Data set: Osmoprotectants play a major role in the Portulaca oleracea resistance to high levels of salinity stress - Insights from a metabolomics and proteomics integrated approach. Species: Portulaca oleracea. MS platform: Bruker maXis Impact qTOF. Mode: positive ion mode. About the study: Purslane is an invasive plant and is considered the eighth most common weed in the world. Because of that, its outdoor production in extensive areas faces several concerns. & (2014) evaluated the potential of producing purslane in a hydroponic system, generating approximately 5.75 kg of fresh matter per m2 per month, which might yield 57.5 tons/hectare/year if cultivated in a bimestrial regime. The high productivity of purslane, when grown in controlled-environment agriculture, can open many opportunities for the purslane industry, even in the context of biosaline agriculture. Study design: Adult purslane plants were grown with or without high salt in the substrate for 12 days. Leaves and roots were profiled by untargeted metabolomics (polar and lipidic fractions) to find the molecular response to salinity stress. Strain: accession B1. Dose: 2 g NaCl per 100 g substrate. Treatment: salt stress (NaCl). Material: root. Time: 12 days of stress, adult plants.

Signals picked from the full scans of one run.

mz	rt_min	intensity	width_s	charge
1129.310	5.82	7.4e2	13	-
378.900	5.83	1.1e3	85	-
809.577	5.83	8.5e2	7	-
758.220	5.83	7.7e2	13	-
359.316	5.84	1.1e3	20	-
894.651	5.84	1.0e3	13	-
549.405	5.84	9.1e2	10	-
438.380	5.84	7.9e2	13	-
363.310	5.84	7.6e2	3	-
913.998	5.84	1.2e3	10	-
327.079	5.84	8.8e2	5	-
657.487	5.84	7.4e2	5	-
631.528	5.85	1.3e3	12	-
306.894	5.85	1.2e3	15	-
1222.992	5.86	7.8e2	5	-
367.114	5.86	7.7e2	18	-
893.541	5.87	1.5e3	11	-
874.969	5.87	1.1e3	30	-
509.849	5.87	9.0e2	4	-
984.207	5.87	8.1e2	3	-
855.288	5.88	1.0e3	47	-
892.535	5.88	1.0e3	11	-
777.898	5.88	9.1e2	17	-
424.364	5.88	8.6e2	7	-
632.534	5.88	8.3e2	8	-
653.511	5.88	8.2e2	9	-
345.136	5.89	1.3e3	24	-
629.513	5.89	1.1e3	27	-
645.487	5.89	1.0e3	10	-
300.931	5.89	1.0e3	6	-
526.432	5.89	8.2e2	13	-
991.055	5.89	7.8e2	5	-
431.242	5.90	1.3e3	50	-
926.164	5.90	9.5e2	9	-
983.704	5.90	9.0e2	40	-
797.245	5.91	1.2e3	22	-
391.349	5.91	1.0e3	17	-
955.184	5.91	8.9e2	28	-
739.872	5.91	7.8e2	10	-
360.323	5.91	7.3e2	4	-
855.622	5.92	1.3e3	44	-
778.567	5.92	1.1e3	19	-
933.010	5.93	1.1e3	26	-
623.455	5.93	9.4e2	6	-
354.284	5.94	1.4e3	24	-
720.192	5.95	1.0e3	11	-
838.599	5.95	1.0e3	6	2
664.467	5.95	7.9e2	9	-
894.983	5.95	7.7e2	5	-
760.218	5.96	1.1e3	3	-
286.106	5.96	7.7e2	3	-
315.156	5.97	1.0e3	18	-
505.423	5.97	1.0e3	8	-
700.842	5.97	9.9e2	12	-
809.579	5.98	1.1e3	15	-
642.806	5.99	7.6e2	4	-
816.593	5.99	9.8e2	27	-
836.608	5.99	8.8e2	5	-
592.498	5.99	7.9e2	4	-
893.985	6.00	1.0e3	2	-
739.872	6.00	8.9e2	5	-
868.122	6.00	8.6e2	24	-
484.444	6.01	1.5e3	12	-
781.058	6.01	8.7e2	30	-
1100.286	6.01	8.1e2	9	-
482.405	6.02	1.1e3	36	-
585.499	6.02	1.0e3	10	-
874.636	6.02	1.0e3	27	-
933.682	6.03	9.5e2	3	-
483.345	6.04	1.0e3	9	-
894.649	6.04	9.8e2	14	-
873.640	6.04	9.3e2	9	-
1010.732	6.04	8.0e2	9	-
607.470	6.04	1.6e3	13	-
591.496	6.04	1.6e3	13	-
797.915	6.04	1.2e3	37	-
586.540	6.04	9.6e2	12	-
438.379	6.04	9.6e2	32	-
500.467	6.04	8.9e2	8	-
433.331	6.04	7.5e2	5	-
313.274	6.05	1.2e3	25	-
461.363	6.05	1.0e3	17	-
897.142	6.05	9.5e2	19	-
872.637	6.06	1.2e3	15	-
720.525	6.06	8.3e2	11	-
926.163	6.07	1.2e3	33	-
608.474	6.07	8.6e2	10	-
452.363	6.07	8.1e2	4	-
490.860	6.07	7.7e2	4	-
874.968	6.08	1.3e3	35	-
1222.994	6.08	1.3e3	10	-
681.828	6.08	1.0e3	4	-
758.222	6.08	9.1e2	29	-
406.329	6.08	7.4e2	4	-
778.570	6.08	7.3e2	3	-
585.499	6.09	1.0e3	10	-
817.262	6.09	1.0e3	38	-
435.360	6.09	9.6e2	3	-
425.377	6.09	8.0e2	6	-
492.840	6.09	7.8e2	10	-
